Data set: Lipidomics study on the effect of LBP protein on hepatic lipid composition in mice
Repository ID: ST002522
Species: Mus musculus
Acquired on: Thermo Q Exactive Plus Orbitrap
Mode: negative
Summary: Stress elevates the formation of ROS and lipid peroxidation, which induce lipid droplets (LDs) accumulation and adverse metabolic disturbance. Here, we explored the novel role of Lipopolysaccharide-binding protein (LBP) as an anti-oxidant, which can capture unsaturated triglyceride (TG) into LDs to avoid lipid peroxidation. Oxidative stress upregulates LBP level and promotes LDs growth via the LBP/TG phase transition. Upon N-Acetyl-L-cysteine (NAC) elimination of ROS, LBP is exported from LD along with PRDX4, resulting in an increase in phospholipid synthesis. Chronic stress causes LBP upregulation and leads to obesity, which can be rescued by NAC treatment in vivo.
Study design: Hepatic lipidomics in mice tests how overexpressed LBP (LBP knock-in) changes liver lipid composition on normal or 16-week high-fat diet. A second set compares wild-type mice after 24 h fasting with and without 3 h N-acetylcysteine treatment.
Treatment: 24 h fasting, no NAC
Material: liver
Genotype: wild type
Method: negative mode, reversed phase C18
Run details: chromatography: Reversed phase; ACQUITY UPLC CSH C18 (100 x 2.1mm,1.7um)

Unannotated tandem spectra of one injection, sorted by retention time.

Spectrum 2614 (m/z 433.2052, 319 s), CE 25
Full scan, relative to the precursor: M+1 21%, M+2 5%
|m/z (Th)|height|
|-----|-----|
|433.2047|100|
|429.1704|8|
|401.1194|5|
|356.7718|4|
|301.2186|13|
|280.0390|4|
|184.8515|4|
|116.9274|20|
|115.9195|15|
|99.9247|35|

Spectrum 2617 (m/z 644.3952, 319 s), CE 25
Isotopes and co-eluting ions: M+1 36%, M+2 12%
|m/z (Th)|height|
|-----|-----|
|637.8694|30|
|304.9131|100|
|301.2079|58|
|296.1129|42|
|203.9065|29|

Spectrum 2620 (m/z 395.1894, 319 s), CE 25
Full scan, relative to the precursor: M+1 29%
|m/z (Th)|height|
|-----|-----|
|395.1899|100|
|383.1899|2|
|365.1781|1|
|351.2003|2|
|190.9275|2|
|174.9556|2|
|116.9275|21|
|115.9195|5|
|100.9324|1|
|99.9246|7|

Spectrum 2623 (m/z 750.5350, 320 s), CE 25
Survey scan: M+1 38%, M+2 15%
|m/z (Th)|height|
|-----|-----|
|750.5344|100|
|301.2302|2|
|228.0238|4|
|136.0345|2|
|115.9200|2|

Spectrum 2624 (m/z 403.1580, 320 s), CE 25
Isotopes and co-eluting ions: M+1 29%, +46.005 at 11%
|m/z (Th)|height|
|-----|-----|
|403.1587|100|
|301.2382|19|
|285.1530|9|
|266.0269|9|
|264.2711|8|
|198.9206|11|
|154.9328|11|
|116.9276|48|
|115.9196|53|
|99.9247|72|

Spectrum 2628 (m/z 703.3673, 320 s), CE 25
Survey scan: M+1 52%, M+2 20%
|m/z (Th)|height|
|-----|-----|
|301.2291|15|
|228.0682|17|
|158.9747|79|
|137.1776|10|
|115.9197|100|
|100.9325|17|

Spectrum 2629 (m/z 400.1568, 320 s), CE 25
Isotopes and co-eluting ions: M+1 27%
|m/z (Th)|height|
|-----|-----|
|364.1743|19|
|355.1581|100|
|144.9231|37|
|115.9201|66|
|99.9245|39|
|76.8843|18|
|76.1019|13|

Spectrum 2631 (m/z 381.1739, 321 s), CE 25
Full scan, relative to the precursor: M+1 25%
|m/z (Th)|height|
|-----|-----|
|381.1735|100|
|369.1717|3|
|351.1620|1|
|337.1837|2|
|168.0373|1|
|118.9257|1|
|116.9274|22|
|115.9196|6|
|100.9251|1|
|99.9247|10|

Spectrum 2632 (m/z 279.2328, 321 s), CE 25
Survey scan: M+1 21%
|m/z (Th)|height|
|-----|-----|
|279.2326|100|
|279.1602|1|
|279.1244|1|

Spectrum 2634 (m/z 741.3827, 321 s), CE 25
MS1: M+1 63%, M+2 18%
|m/z (Th)|height|
|-----|-----|
|301.2202|8|
|279.2325|69|
|277.2142|7|
|253.2165|14|
|251.2009|58|
|230.1106|8|
|158.9748|100|
|152.9936|7|
|115.9196|95|
|87.0925|7|

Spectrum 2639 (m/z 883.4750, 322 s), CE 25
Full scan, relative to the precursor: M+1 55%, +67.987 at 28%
|m/z (Th)|height|
|-----|-----|
|823.5353|18|
|815.4852|100|
|594.5072|16|
|329.7178|12|
|327.2327|39|
|303.2328|31|
|301.2202|30|
|277.2173|53|
|168.0493|13|

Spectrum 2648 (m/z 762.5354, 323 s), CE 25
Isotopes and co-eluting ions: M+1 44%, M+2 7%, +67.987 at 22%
|m/z (Th)|height|
|-----|-----|
|762.5346|100|
|709.7923|3|
|301.2317|8|
|225.9417|2|
|210.0722|3|
|127.8289|2|
|112.9851|3|

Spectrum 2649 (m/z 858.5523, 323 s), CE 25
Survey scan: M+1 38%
|m/z (Th)|height|
|-----|-----|
|856.6011|14|
|798.5237|100|
|740.3211|12|
|480.3065|14|
|335.2238|17|
|301.2148|45|
|255.2342|34|

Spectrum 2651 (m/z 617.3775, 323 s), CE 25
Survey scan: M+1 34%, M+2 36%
|m/z (Th)|height|
|-----|-----|
|405.2600|40|
|291.3354|49|
|277.1230|100|
|248.3038|39|
|168.0416|43|
|138.0766|40|
|96.9088|37|

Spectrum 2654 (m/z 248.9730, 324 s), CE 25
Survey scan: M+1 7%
|m/z (Th)|height|
|-----|-----|
|248.9729|100|
|154.9731|1|
|112.9846|6|

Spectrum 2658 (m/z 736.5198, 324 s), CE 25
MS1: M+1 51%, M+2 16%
|m/z (Th)|height|
|-----|-----|
|736.5194|100|
|307.2859|1|
|301.2232|4|
|200.8889|1|
|155.0791|1|
|85.0442|2|

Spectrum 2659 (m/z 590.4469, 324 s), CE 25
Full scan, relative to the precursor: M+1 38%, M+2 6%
|m/z (Th)|height|
|-----|-----|
|590.4465|100|
|544.2355|2|
|530.3221|2|
|350.2377|2|
|301.2188|6|
|254.0514|2|
|153.9079|2|
|116.0422|2|
|103.9548|2|

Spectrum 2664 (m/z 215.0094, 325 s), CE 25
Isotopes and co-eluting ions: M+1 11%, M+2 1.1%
|m/z (Th)|height|
|-----|-----|
|215.1272|1|
|215.0579|1|
|215.0484|1|
|215.0092|100|
|214.9597|1|

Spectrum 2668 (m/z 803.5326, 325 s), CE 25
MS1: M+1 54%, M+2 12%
|m/z (Th)|height|
|-----|-----|
|803.5289|47|
|627.4990|100|
|301.2261|8|
|279.2319|12|
|227.7859|9|
|193.0349|8|
|175.0238|28|
|115.9199|10|
|113.0234|69|
|85.0282|19|

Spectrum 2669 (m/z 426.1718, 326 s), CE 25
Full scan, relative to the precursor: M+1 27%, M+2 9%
|m/z (Th)|height|
|-----|-----|
|381.1744|100|
|335.3348|11|
|301.2336|32|
|144.9227|36|
|133.9109|11|
|116.9277|20|
|115.9196|83|
|99.9247|72|

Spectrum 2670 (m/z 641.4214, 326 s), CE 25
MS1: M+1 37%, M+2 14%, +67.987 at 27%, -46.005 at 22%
|m/z (Th)|height|
|-----|-----|
|522.6685|20|
|522.2318|21|
|411.7025|22|
|356.7704|19|
|346.9398|21|
|301.2294|52|
|277.1234|100|
|178.0613|18|

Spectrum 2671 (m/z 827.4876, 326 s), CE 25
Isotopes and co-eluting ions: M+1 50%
|m/z (Th)|height|
|-----|-----|
|827.4875|40|
|361.0454|5|
|327.2330|60|
|301.2343|8|
|289.2175|100|
|283.2425|17|
|245.2267|17|
|227.1878|9|
|227.1644|9|
|114.8566|4|

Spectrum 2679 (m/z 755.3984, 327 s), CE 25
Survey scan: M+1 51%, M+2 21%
|m/z (Th)|height|
|-----|-----|
|666.7933|5|
|459.3848|5|
|301.2323|6|
|264.7054|5|
|228.0215|12|
|158.9746|91|
|116.8805|5|
|115.9196|100|
|110.9384|6|
|100.9323|11|

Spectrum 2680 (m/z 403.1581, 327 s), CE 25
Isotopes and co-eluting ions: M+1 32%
|m/z (Th)|height|
|-----|-----|
|403.1586|84|
|374.3457|9|
|301.2076|12|
|198.9207|13|
|192.9018|10|
|184.2080|11|
|154.9319|13|
|116.9273|48|
|115.9196|59|
|99.9246|100|

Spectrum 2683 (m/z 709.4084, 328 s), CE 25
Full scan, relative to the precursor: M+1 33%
|m/z (Th)|height|
|-----|-----|
|301.2357|43|
|126.2245|16|
|112.9848|100|

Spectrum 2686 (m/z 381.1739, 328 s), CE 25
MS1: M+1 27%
|m/z (Th)|height|
|-----|-----|
|381.1735|100|
|369.1753|4|
|351.1627|2|
|337.1838|2|
|229.8919|1|
|116.9274|22|
|115.9196|6|
|100.9324|1|
|100.9251|1|
|99.9247|9|

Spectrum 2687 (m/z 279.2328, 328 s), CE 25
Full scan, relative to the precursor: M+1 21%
|m/z (Th)|height|
|-----|-----|
|279.2326|100|
|243.0621|1|

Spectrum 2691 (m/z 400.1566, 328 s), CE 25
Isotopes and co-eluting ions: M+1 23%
|m/z (Th)|height|
|-----|-----|
|355.1590|100|
|324.7830|15|
|301.2108|20|
|269.2996|14|
|250.0068|16|
|144.9223|27|
|126.0334|15|
|116.9277|19|
|115.9194|73|
|99.9245|52|

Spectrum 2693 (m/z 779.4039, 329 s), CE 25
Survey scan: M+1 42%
|m/z (Th)|height|
|-----|-----|
|664.7483|19|
|647.0764|20|
|301.2082|27|
|292.1325|17|
|158.9742|75|
|115.9199|100|

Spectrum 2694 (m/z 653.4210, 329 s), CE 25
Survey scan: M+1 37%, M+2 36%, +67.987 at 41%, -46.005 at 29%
|m/z (Th)|height|
|-----|-----|
|575.6753|13|
|347.2951|34|
|277.1232|100|
|255.2340|31|
|125.0965|15|
|118.9349|12|

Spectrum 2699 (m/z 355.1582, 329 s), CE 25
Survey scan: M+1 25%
|m/z (Th)|height|
|-----|-----|
|355.1579|100|
|343.1577|4|
|325.1480|2|
|311.1673|3|
|301.2429|2|
|301.2075|2|
|142.9658|1|
|116.9274|23|
|115.9196|6|
|99.9248|7|

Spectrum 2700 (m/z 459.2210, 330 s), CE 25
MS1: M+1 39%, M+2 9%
|m/z (Th)|height|
|-----|-----|
|459.2209|100|
|455.1906|14|
|427.1374|9|
|322.0893|4|
|309.0826|4|
|301.2150|6|
|174.9555|4|
|116.9272|26|
|115.9195|18|
|99.9247|39|

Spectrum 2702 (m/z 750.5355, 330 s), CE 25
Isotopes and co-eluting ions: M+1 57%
|m/z (Th)|height|
|-----|-----|
|750.5347|100|
|301.2132|1|
|226.8006|2|
|226.7770|1|
|165.9798|1|

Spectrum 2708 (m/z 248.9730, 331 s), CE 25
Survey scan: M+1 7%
|m/z (Th)|height|
|-----|-----|
|248.9729|100|
|154.9733|1|
|112.9845|5|

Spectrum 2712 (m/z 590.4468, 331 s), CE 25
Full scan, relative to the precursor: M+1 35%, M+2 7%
|m/z (Th)|height|
|-----|-----|
|590.4459|100|
|545.1727|5|
|532.1646|2|
|501.1837|3|
|365.3423|14|
|350.2377|3|
|338.2204|1|
|336.2215|1|
|224.0687|1|
|110.9380|1|

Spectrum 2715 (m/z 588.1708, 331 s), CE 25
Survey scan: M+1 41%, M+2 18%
|m/z (Th)|height|
|-----|-----|
|588.1708|57|
|548.8726|3|
|543.1717|100|
|530.1638|32|
|528.3077|18|
|499.1825|48|
|350.2346|18|
|336.2213|42|
|303.2328|32|
|228.1182|4|

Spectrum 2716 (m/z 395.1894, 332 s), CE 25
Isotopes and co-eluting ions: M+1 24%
|m/z (Th)|height|
|-----|-----|
|395.1906|100|
|301.2069|5|
|208.1091|2|
|190.9281|4|
|174.9564|4|
|138.0195|2|
|116.9275|18|
|115.9198|5|
|99.9244|5|

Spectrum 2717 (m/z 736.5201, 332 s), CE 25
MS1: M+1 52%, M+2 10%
|m/z (Th)|height|
|-----|-----|
|736.5193|100|
|530.1526|3|
|456.1693|4|
|205.1592|8|
|203.9142|2|
|112.9853|2|

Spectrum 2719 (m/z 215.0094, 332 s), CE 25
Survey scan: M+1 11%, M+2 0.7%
|m/z (Th)|height|
|-----|-----|
|215.1276|1|
|215.0579|1|
|215.0484|1|
|215.0093|100|
|214.9607|1|

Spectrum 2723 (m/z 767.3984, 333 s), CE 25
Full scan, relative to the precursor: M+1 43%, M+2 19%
|m/z (Th)|height|
|-----|-----|
|417.2823|6|
|301.2148|18|
|268.0881|7|
|263.1240|7|
|168.0600|6|
|167.8265|7|
|164.1941|7|
|158.9747|78|
|115.9195|100|

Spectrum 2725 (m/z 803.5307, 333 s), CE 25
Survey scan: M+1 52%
|m/z (Th)|height|
|-----|-----|
|803.5248|60|
|627.4971|100|
|301.2129|41|
|279.2332|24|
|265.2186|15|
|175.0244|23|
|158.9742|21|
|115.9196|33|
|113.0234|89|
|85.0283|17|

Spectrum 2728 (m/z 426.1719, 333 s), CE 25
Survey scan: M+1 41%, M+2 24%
|m/z (Th)|height|
|-----|-----|
|381.1733|100|
|234.7417|17|
|144.9226|39|
|115.9199|63|
|99.9249|70|
|89.9580|20|

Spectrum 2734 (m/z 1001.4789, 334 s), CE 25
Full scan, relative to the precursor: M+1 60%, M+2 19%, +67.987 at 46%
|m/z (Th)|height|
|-----|-----|
|865.5028|70|
|784.0480|3|
|660.9767|3|
|327.2327|100|
|301.2199|6|
|283.2428|33|
|229.1964|5|
|227.0114|9|
|216.2049|3|
|152.9948|3|

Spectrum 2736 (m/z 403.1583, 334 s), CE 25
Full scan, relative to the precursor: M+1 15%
|m/z (Th)|height|
|-----|-----|
|403.1591|100|
|399.1296|17|
|385.1478|13|
|230.1206|16|
|116.9274|44|
|115.9194|47|
|99.9247|74|

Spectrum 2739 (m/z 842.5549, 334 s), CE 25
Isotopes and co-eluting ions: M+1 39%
|m/z (Th)|height|
|-----|-----|
|842.5468|65|
|782.5339|100|
|756.4783|18|
|327.2326|18|
|319.2282|42|
|303.2335|24|
|295.1928|46|
|281.2480|28|
|279.1974|17|
|255.2318|29|

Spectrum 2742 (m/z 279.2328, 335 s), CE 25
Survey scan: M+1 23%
|m/z (Th)|height|
|-----|-----|
|279.2328|100|
|243.0615|1|

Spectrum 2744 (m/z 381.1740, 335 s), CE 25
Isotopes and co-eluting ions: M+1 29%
|m/z (Th)|height|
|-----|-----|
|381.1735|100|
|369.1731|3|
|351.1625|1|
|337.1841|2|
|301.2272|3|
|225.9860|1|
|116.9276|22|
|115.9195|6|
|100.9252|2|
|99.9246|10|

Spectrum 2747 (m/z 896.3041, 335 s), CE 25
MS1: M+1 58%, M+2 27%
|m/z (Th)|height|
|-----|-----|
|745.9474|5|
|705.9318|5|
|364.8919|4|
|301.2357|12|
|179.1830|4|
|158.9748|52|
|115.9196|100|
|100.9324|6|
|99.9244|4|
|81.0922|4|

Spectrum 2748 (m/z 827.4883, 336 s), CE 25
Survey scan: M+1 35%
|m/z (Th)|height|
|-----|-----|
|827.4808|76|
|469.6947|14|
|365.0702|17|
|327.2353|67|
|301.2231|37|
|289.2170|100|
|283.2434|34|
|281.7468|15|
|245.2268|15|
|115.0632|14|

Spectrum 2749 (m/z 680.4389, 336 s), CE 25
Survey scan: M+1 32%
|m/z (Th)|height|
|-----|-----|
|432.3699|37|
|301.2375|63|
|227.7707|65|
|218.0673|93|
|200.0562|90|
|182.0450|41|
|172.0613|36|
|146.0453|100|
|113.0238|81|
|86.0239|46|

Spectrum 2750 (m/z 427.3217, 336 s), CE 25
|m/z (Th)|height|
|-----|-----|
|427.3190|100|
|423.1324|4|
|409.1476|5|
|382.1779|11|
|377.7300|4|
|355.3472|4|
|246.0264|5|
|116.9275|12|
|115.9199|34|
|99.9249|28|

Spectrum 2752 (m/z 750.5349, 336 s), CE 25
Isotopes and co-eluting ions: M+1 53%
|m/z (Th)|height|
|-----|-----|
|750.5352|100|
|525.8607|1|
|413.8255|1|
|301.2129|1|
|112.9843|1|

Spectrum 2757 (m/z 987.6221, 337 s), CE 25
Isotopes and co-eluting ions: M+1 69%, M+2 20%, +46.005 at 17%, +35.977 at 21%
|m/z (Th)|height|
|-----|-----|
|987.6135|44|
|969.6147|100|
|957.6122|14|
|751.4434|64|
|739.4435|18|
|533.2773|42|
|521.2764|15|
|491.2687|7|
|301.2394|9|
|205.1599|16|

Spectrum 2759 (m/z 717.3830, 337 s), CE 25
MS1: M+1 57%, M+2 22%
|m/z (Th)|height|
|-----|-----|
|415.8309|10|
|301.2101|11|
|158.9744|100|
|115.9197|93|
|110.9457|10|

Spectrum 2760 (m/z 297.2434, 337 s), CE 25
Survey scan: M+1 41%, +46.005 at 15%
|m/z (Th)|height|
|-----|-----|
|297.2431|100|
|143.1237|3|

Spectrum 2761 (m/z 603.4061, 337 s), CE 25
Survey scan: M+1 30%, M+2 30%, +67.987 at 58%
|m/z (Th)|height|
|-----|-----|
|579.4752|15|
|454.5367|13|
|301.2155|14|
|277.1233|100|

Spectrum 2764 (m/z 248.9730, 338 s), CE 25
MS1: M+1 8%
|m/z (Th)|height|
|-----|-----|
|248.9730|100|
|154.9725|1|
|112.9848|4|

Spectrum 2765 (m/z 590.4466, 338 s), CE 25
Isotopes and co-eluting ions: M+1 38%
|m/z (Th)|height|
|-----|-----|
|590.4462|100|
|545.1696|2|
|532.1680|1|
|501.1850|1|
|378.2319|1|
|365.3406|3|
|350.2360|1|
|336.2209|3|
|301.2096|1|
|227.2523|1|

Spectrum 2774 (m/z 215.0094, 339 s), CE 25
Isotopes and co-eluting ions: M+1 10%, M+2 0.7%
|m/z (Th)|height|
|-----|-----|
|215.1281|1|
|215.0093|100|
|214.9600|1|

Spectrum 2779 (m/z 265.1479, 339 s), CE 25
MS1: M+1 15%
|m/z (Th)|height|
|-----|-----|
|265.1476|100|
|96.9587|4|

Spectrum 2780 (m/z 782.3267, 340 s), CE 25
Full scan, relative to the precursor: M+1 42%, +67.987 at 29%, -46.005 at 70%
|m/z (Th)|height|
|-----|-----|
|642.8652|14|
|590.5161|14|
|530.1525|73|
|456.1711|54|
|301.2216|46|
|256.9494|12|
|205.1592|100|
|158.9738|21|
|115.9194|21|

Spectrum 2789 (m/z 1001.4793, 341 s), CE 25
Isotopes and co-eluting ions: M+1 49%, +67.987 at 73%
|m/z (Th)|height|
|-----|-----|
|917.9432|7|
|906.2178|8|
|865.5002|100|
|440.8099|6|
|327.2326|94|
|301.2282|23|
|283.2420|32|
|191.0358|6|
|168.1001|6|
|94.9445|6|

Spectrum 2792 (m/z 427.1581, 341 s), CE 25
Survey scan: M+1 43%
|m/z (Th)|height|
|-----|-----|
|427.1549|74|
|382.1808|16|
|376.7502|18|
|301.2160|23|
|227.8025|23|
|130.0829|13|
|116.9277|50|
|115.9198|94|
|99.9246|100|

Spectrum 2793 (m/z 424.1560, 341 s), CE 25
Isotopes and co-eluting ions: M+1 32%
|m/z (Th)|height|
|-----|-----|
|379.1587|100|
|189.0517|26|
|144.9232|44|
|116.9276|35|
|115.9196|93|
|99.9246|82|

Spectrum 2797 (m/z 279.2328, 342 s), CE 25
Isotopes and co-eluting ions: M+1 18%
|m/z (Th)|height|
|-----|-----|
|279.2327|100|
|243.0627|1|

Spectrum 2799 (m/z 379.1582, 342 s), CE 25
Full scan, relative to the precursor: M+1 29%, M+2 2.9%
|m/z (Th)|height|
|-----|-----|
|379.1575|100|
|375.1266|5|
|361.1467|2|
|335.1677|4|
|242.9426|3|
|174.9555|21|
|116.9276|25|
|115.9199|11|
|114.9325|1|
|99.9248|18|

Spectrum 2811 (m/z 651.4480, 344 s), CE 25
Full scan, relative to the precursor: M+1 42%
|m/z (Th)|height|
|-----|-----|
|301.2151|49|
|255.2321|100|
|228.0296|86|
|224.8228|49|
|218.8007|43|

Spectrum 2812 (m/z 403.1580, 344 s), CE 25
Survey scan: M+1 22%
|m/z (Th)|height|
|-----|-----|
|403.1588|100|
|385.1493|11|
|301.2261|20|
|292.0437|7|
|266.0233|10|
|263.1862|6|
|154.9324|8|
|116.9276|39|
|115.9196|47|
|99.9248|84|

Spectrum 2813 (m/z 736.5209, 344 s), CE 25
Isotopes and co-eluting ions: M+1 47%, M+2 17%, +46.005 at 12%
|m/z (Th)|height|
|-----|-----|
|736.5193|100|
|456.1729|5|
|301.2101|6|
|205.1590|7|

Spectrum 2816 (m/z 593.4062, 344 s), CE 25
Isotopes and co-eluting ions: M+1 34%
|m/z (Th)|height|
|-----|-----|
|381.7953|43|
|304.1310|49|
|277.1219|100|
|220.0019|40|
|144.8948|48|
|104.0776|36|

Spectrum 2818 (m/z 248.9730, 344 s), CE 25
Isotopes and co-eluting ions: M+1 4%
|m/z (Th)|height|
|-----|-----|
|248.9729|100|
|112.9846|4|

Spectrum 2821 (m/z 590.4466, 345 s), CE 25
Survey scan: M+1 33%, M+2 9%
|m/z (Th)|height|
|-----|-----|
|590.4462|100|
|489.3429|1|
|365.3376|2|
|350.2380|1|
|336.2219|2|
|301.2239|3|

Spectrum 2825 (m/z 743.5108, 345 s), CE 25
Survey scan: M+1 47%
|m/z (Th)|height|
|-----|-----|
|697.4449|47|
|301.2418|22|
|301.2069|33|
|300.3637|17|
|279.2315|100|
|158.9747|18|
|115.9199|15|
|105.0440|14|

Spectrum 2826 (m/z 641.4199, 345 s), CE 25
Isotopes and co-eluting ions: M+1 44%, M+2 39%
|m/z (Th)|height|
|-----|-----|
|331.2067|44|
|301.2188|83|
|289.1505|40|
|280.7972|38|
|275.9302|41|
|226.7628|100|

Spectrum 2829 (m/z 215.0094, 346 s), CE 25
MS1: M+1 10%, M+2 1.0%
|m/z (Th)|height|
|-----|-----|
|215.1279|1|
|215.0582|1|
|215.0093|100|
|214.9704|1|
|214.9607|1|

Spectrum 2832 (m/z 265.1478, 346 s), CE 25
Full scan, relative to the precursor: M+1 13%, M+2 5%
|m/z (Th)|height|
|-----|-----|
|265.1476|100|
|96.9589|5|

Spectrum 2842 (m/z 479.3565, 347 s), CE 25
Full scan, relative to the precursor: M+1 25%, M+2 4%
|m/z (Th)|height|
|-----|-----|
|479.3566|100|
|348.9564|1|
|301.2281|2|
|282.2511|3|
|281.2492|1|
|278.0052|1|
|119.8453|1|
|119.8365|1|
|113.8495|1|
|110.9340|1|

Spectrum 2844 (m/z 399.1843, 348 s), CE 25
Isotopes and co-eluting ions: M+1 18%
|m/z (Th)|height|
|-----|-----|
|399.1844|100|
|367.1936|6|
|227.7730|2|
|194.9228|2|
|148.9173|2|
|141.8137|1|
|116.9273|1|
|115.9196|14|
|83.0034|1|

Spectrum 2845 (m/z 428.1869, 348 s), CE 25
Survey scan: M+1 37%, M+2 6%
|m/z (Th)|height|
|-----|-----|
|383.1892|100|
|356.8179|4|
|227.1702|12|
|191.1793|4|
|144.9229|27|
|116.9277|16|
|116.9197|6|
|115.9198|69|
|100.9324|7|
|99.9247|70|

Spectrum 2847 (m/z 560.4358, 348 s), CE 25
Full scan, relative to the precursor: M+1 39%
|m/z (Th)|height|
|-----|-----|
|560.4356|100|
|382.3888|1|
|325.0338|1|
|301.2184|4|
|204.1022|2|
|159.9244|1|
|117.9634|1|

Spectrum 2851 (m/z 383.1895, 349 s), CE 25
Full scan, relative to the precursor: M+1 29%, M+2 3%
|m/z (Th)|height|
|-----|-----|
|383.1895|100|
|371.1899|3|
|353.1792|2|
|339.2001|2|
|117.9354|1|
|116.9276|18|
|115.9197|4|
|100.9326|1|
|99.9248|5|

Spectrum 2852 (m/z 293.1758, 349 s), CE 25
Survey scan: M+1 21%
|m/z (Th)|height|
|-----|-----|
|293.1784|94|
|249.1855|4|
|236.1051|100|
|221.1800|1|
|221.1543|73|
|221.1290|2|
|220.1462|15|
|207.1377|2|
|193.1591|6|
|96.9589|3|

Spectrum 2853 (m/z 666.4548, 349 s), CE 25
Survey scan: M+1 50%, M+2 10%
|m/z (Th)|height|
|-----|-----|
|383.1894|100|
|371.1900|1|
|256.2365|1|
|255.2332|2|
|116.9275|7|
|115.9197|2|
|99.9247|2|

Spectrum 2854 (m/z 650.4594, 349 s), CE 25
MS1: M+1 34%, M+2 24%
|m/z (Th)|height|
|-----|-----|
|650.4595|100|
|590.4238|1|
|366.1864|47|
|365.3453|1|
|301.2139|1|
|283.2640|6|
|242.9431|1|
|174.9552|1|
|115.9190|1|
|99.9247|5|

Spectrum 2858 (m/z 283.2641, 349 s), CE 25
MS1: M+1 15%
|m/z (Th)|height|
|-----|-----|
|283.2640|100|
|283.1940|4|
|283.0672|1|

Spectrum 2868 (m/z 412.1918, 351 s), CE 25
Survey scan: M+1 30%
|m/z (Th)|height|
|-----|-----|
|412.1898|22|
|386.2128|100|
|382.1812|10|
|368.2016|7|
|366.1870|8|
|283.2636|12|
|229.2528|6|
|116.9276|45|
|115.9197|35|
|99.9248|17|

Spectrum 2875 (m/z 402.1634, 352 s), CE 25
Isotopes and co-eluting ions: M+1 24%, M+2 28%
|m/z (Th)|height|
|-----|-----|
|402.1633|100|
|366.1865|24|
|301.2061|1|
|164.0710|1|
|135.9016|4|
|134.8937|2|
|118.8988|9|
|116.9274|1|
|115.9203|2|
|99.9246|6|

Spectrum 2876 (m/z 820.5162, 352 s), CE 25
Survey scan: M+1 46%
|m/z (Th)|height|
|-----|-----|
|820.5097|17|
|802.5093|10|
|760.5438|34|
|478.2920|22|
|341.2116|36|
|297.2206|27|
|296.2312|14|
|295.2283|9|
|281.2484|100|
|140.0110|13|

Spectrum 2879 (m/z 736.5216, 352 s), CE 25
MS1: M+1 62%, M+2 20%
|m/z (Th)|height|
|-----|-----|
|736.5201|100|
|398.3347|1|
|335.3677|1|
|330.8484|1|
|303.2335|2|
|301.2195|4|
|298.3676|1|
|205.1598|2|
|184.1268|1|

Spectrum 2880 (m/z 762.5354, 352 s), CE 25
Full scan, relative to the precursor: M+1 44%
|m/z (Th)|height|
|-----|-----|
|762.5344|100|
|730.0059|2|
|303.2325|8|
|301.2248|5|
|255.2331|3|
|111.0374|2|

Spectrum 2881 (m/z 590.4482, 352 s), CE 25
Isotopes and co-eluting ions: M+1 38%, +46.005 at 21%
|m/z (Th)|height|
|-----|-----|
|590.4462|100|
|427.8120|2|
|349.8913|2|
|309.2890|2|
|305.2480|3|
|301.2336|5|
|168.0473|3|
|163.9087|2|
|122.8716|2|

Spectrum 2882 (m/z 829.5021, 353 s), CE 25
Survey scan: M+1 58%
|m/z (Th)|height|
|-----|-----|
|829.5002|100|
|761.4761|12|
|710.0959|12|
|329.2484|47|
|327.2331|38|
|315.2326|16|
|303.2299|16|
|291.2332|67|
|289.2176|46|
|283.2429|15|

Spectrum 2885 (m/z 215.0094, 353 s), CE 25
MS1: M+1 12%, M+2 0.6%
|m/z (Th)|height|
|-----|-----|
|215.1273|1|
|215.0587|1|
|215.0094|100|

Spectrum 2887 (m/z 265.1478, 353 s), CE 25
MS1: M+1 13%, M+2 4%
|m/z (Th)|height|
|-----|-----|
|265.1477|100|
|96.9590|5|

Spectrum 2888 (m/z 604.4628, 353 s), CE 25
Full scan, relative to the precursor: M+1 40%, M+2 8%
|m/z (Th)|height|
|-----|-----|
|604.4612|100|
|536.3856|1|
|392.2478|1|
|352.2363|3|
|351.2401|1|
|350.2368|3|
|151.1103|1|

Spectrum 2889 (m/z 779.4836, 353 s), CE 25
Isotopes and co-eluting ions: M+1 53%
|m/z (Th)|height|
|-----|-----|
|779.4904|56|
|344.2311|5|
|343.2271|5|
|289.2173|84|
|279.2328|100|
|256.2360|3|
|255.2332|7|
|245.2269|10|
|191.1799|2|
|152.9951|3|

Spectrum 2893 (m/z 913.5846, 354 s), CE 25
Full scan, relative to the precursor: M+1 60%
|m/z (Th)|height|
|-----|-----|
|913.5845|100|
|853.5892|1|
|695.4171|1|
|655.4189|1|
|635.3950|1|
|605.3845|5|
|277.1805|1|
|257.1547|7|

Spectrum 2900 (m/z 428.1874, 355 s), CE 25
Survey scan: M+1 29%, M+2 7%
|m/z (Th)|height|
|-----|-----|
|392.2028|22|
|383.2462|4|
|383.1897|100|
|301.2274|5|
|144.9227|27|
|118.8986|11|
|116.9276|15|
|115.9198|69|
|100.9327|8|
|99.9247|69|

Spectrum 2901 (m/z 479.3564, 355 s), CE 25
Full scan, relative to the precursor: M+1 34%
|m/z (Th)|height|
|-----|-----|
|479.3568|100|
|454.9598|1|
|369.2682|1|
|301.2425|1|
|301.2039|1|
|282.2522|4|
|281.2479|1|
|119.8369|1|

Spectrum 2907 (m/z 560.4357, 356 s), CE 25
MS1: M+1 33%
|m/z (Th)|height|
|-----|-----|
|560.4352|100|
|140.1047|1|

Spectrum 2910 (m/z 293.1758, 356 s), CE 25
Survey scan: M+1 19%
|m/z (Th)|height|
|-----|-----|
|293.1784|93|
|249.1866|4|
|236.1325|3|
|236.1050|100|
|221.1797|1|
|221.1542|69|
|221.1290|2|
|220.1465|17|
|193.1586|8|
|96.9589|3|

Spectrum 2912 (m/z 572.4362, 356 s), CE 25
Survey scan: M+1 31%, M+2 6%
|m/z (Th)|height|
|-----|-----|
|572.4358|100|
|301.2327|2|
|301.1981|1|
|197.2261|1|
|186.8474|1|
|184.0511|1|
|143.1169|1|
|143.1066|1|
|136.9845|1|

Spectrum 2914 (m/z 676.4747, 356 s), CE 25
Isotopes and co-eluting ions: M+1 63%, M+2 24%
|m/z (Th)|height|
|-----|-----|
|676.4744|100|
|582.2113|1|
|392.2030|26|
|366.1872|25|
|309.2797|4|
|301.2318|2|
|283.2638|3|
|228.0781|2|
|112.9844|4|
|99.9245|6|

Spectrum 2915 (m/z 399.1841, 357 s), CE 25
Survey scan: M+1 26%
|m/z (Th)|height|
|-----|-----|
|399.1841|100|
|367.1942|9|
|319.6758|3|
|228.8486|2|
|195.8749|2|
|194.9243|6|
|148.9181|4|
|115.9196|10|
|92.9275|4|

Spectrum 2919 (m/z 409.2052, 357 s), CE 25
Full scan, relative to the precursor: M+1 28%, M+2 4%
|m/z (Th)|height|
|-----|-----|
|409.2051|100|
|405.1743|1|
|397.2037|3|
|379.1952|2|
|365.2151|2|
|301.2282|1|
|116.9275|21|
|115.9197|5|
|100.9325|1|
|99.9248|7|

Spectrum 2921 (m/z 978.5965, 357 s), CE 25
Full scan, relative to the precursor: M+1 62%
|m/z (Th)|height|
|-----|-----|
|842.5037|100|
|827.1184|29|
|303.2338|42|
|126.0439|25|
|94.0092|25|

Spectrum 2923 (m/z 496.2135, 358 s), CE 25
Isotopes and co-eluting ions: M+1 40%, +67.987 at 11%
|m/z (Th)|height|
|-----|-----|
|496.2106|64|
|483.2067|77|
|452.2236|74|
|440.2243|100|
|412.2292|27|
|175.9411|39|
|144.9224|38|
|116.9274|31|
|115.9197|63|
|99.9244|47|

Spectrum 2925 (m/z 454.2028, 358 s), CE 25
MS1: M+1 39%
|m/z (Th)|height|
|-----|-----|
|409.2058|100|
|408.2835|8|
|301.2175|15|
|299.8219|4|
|217.7863|5|
|144.9227|30|
|116.9275|13|
|115.9196|66|
|100.9323|8|
|99.9248|65|

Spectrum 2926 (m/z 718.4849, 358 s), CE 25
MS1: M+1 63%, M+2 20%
|m/z (Th)|height|
|-----|-----|
|718.4759|2|
|658.5069|2|
|409.2053|100|
|279.2348|1|
|254.2213|2|
|253.2146|1|
|116.9276|8|
|115.9204|2|
|99.9250|2|

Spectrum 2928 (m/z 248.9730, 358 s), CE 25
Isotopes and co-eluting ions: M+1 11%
|m/z (Th)|height|
|-----|-----|
|248.9730|100|
|112.9846|4|

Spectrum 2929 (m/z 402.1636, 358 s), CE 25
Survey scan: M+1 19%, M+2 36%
|m/z (Th)|height|
|-----|-----|
|402.1637|100|
|366.1864|23|
|346.2416|2|
|245.0079|2|
|168.0603|2|
|135.9021|4|
|118.8986|8|
|116.9274|2|
|115.9200|3|
|99.9245|5|

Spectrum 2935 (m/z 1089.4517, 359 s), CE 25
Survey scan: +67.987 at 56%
|m/z (Th)|height|
|-----|-----|
|817.5025|100|
|765.2784|5|
|592.8514|5|
|327.2331|38|
|283.2424|10|
|279.2335|47|
|120.8903|5|
|112.9847|12|
|110.9385|6|

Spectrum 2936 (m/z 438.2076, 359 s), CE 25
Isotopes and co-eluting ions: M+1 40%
|m/z (Th)|height|
|-----|-----|
|438.2073|29|
|412.2269|100|
|376.2073|22|
|301.2368|27|
|291.9973|13|
|235.0635|13|
|159.1655|13|
|116.9272|60|
|115.9198|24|
|99.9245|18|

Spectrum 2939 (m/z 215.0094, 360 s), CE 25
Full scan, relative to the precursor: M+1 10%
|m/z (Th)|height|
|-----|-----|
|215.1284|1|
|215.0580|1|
|215.0480|1|
|215.0093|100|
|214.9701|1|
|214.9608|1|

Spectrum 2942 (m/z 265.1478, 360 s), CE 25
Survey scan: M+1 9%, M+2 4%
|m/z (Th)|height|
|-----|-----|
|265.1477|100|
|96.9589|5|

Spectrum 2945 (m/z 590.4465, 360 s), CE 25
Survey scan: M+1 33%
|m/z (Th)|height|
|-----|-----|
|590.4464|100|
|491.1557|1|
|472.8230|1|
|437.2644|1|
|301.2096|2|
|105.9468|1|

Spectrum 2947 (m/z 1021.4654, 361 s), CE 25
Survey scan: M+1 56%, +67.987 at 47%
|m/z (Th)|height|
|-----|-----|
|817.5034|100|
|336.8694|3|
|327.2328|52|
|301.2391|6|
|301.2055|4|
|283.2429|14|
|279.2326|63|
|226.7931|9|
|168.0433|3|
|112.9853|5|

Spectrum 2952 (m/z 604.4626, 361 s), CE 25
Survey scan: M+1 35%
|m/z (Th)|height|
|-----|-----|
|604.4617|100|
|392.2453|1|
|352.2368|1|
|350.2367|3|
|151.1106|1|
